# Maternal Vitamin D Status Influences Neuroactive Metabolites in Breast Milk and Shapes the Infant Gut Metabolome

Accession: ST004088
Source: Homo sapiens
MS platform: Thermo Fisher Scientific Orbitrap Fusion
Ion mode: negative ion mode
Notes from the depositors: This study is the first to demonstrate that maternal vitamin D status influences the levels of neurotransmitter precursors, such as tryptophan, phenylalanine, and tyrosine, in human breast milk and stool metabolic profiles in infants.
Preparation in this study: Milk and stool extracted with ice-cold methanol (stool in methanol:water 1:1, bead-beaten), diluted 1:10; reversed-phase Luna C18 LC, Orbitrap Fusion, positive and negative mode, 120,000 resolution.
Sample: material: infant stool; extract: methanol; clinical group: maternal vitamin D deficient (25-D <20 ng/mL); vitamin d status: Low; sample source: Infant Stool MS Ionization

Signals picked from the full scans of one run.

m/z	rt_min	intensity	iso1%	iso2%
144.0666	7.34	6.3e4	-	-
129.0557	7.35	1.0e5	-	-
121.0294	7.35	5.2e4	-	-
117.0192	7.36	6.6e4	-	-
145.9307	7.37	1.0e5	-	-
145.0506	7.37	4.0e4	-	-
207.9311	7.37	1.1e5	-	-
202.0716	7.38	2.5e4	-	-
129.0557	7.39	9.7e4	-	-
202.0843	7.40	1.6e4	-	-
121.0294	7.41	4.2e4	-	-
146.9386	7.44	6.8e4	-	-
117.0192	7.44	6.2e4	-	-
144.0666	7.45	6.3e4	-	-
117.9286	7.45	5.6e4	-	-
115.0400	7.45	2.6e4	-	-
192.9288	7.48	1.9e4	-	-
117.9286	7.49	5.4e4	-	-
145.9308	7.50	1.0e5	-	-
121.0294	7.51	4.8e4	-	-
145.0506	7.51	3.9e4	11	-
112.9855	7.53	4.5e4	-	-
202.0714	7.54	1.9e4	-	-
145.0505	7.57	3.7e4	-	-
115.0400	7.57	2.7e4	-	-
103.0400	7.57	2.0e4	-	-
118.9268	7.59	1.5e4	-	-
260.0235	7.60	2.2e4	-	-
202.0713	7.60	1.5e4	-	-
145.9307	7.61	9.9e4	-	-
202.0845	7.61	1.8e4	-	-
117.9286	7.62	5.6e4	-	-
114.9340	7.62	2.2e4	-	-
146.9386	7.63	7.6e4	-	-
121.0294	7.63	5.0e4	-	-
115.0400	7.63	2.4e4	-	-
123.0087	7.63	1.8e4	-	-
144.9918	7.64	1.9e4	-	-
117.0192	7.66	6.4e4	-	-
145.9307	7.67	9.8e4	-	-
123.9464	7.68	2.0e4	-	-
192.9288	7.68	1.6e4	-	-
202.0844	7.69	1.6e4	-	-
207.9311	7.71	1.0e5	-	-
117.0192	7.71	6.2e4	-	-
103.0400	7.72	2.0e4	-	-
112.9855	7.73	4.4e4	-	-
202.0715	7.73	1.9e4	-	-
121.0294	7.75	4.5e4	-	-
207.9311	7.76	1.1e5	-	-
145.9307	7.77	9.9e4	-	-
145.0506	7.77	3.6e4	-	-
129.0557	7.79	9.4e4	-	-
192.9288	7.80	2.2e4	-	-
121.0294	7.80	4.3e4	-	-
145.0506	7.81	3.7e4	-	-
114.9340	7.81	2.0e4	-	-
112.9855	7.82	3.9e4	-	-
131.0713	7.83	2.4e4	-	-
202.0843	7.85	1.7e4	-	-
117.9286	7.86	5.2e4	-	-
121.0294	7.86	4.7e4	-	-
112.9855	7.87	4.4e4	-	-
131.0713	7.87	2.2e4	-	-
147.0662	7.88	2.5e4	9	-
115.0400	7.89	2.7e4	-	-
117.0192	7.90	6.8e4	-	-
144.0666	7.90	6.0e4	-	-
145.0506	7.90	3.8e4	-	-
202.0715	7.93	1.8e4	-	-
117.9286	7.93	5.0e4	-	-
117.0192	7.95	6.3e4	-	-
145.0506	7.95	3.8e4	-	-
144.0666	7.96	6.1e4	-	-
103.0400	7.96	2.0e4	-	-
202.0713	7.97	1.8e4	-	-
123.9464	7.99	2.1e4	-	-
121.0294	7.99	4.8e4	-	-
115.0400	7.99	2.5e4	-	-
159.0663	7.99	1.9e4	-	-
145.9308	8.00	9.7e4	-	-
207.9311	8.02	1.0e5	-	-
202.0844	8.02	1.6e4	-	-
202.0716	8.03	2.0e4	-	-
123.9464	8.03	1.8e4	-	-
144.0666	8.04	6.1e4	-	-
129.0557	8.04	9.6e4	-	-
145.0506	8.04	4.1e4	-	-
114.9340	8.04	2.0e4	-	-
121.0294	8.05	4.9e4	-	-
117.9286	8.05	4.8e4	-	-
146.9386	8.09	6.7e4	-	-
112.9855	8.09	4.3e4	-	-
123.0087	8.09	1.9e4	-	-
117.0192	8.09	6.0e4	-	-
115.0400	8.09	2.4e4	-	-
143.0713	8.12	1.7e4	-	-
146.9386	8.12	6.7e4	-	-
112.9855	8.12	3.9e4	-	-
129.0557	8.13	9.3e4	-	-
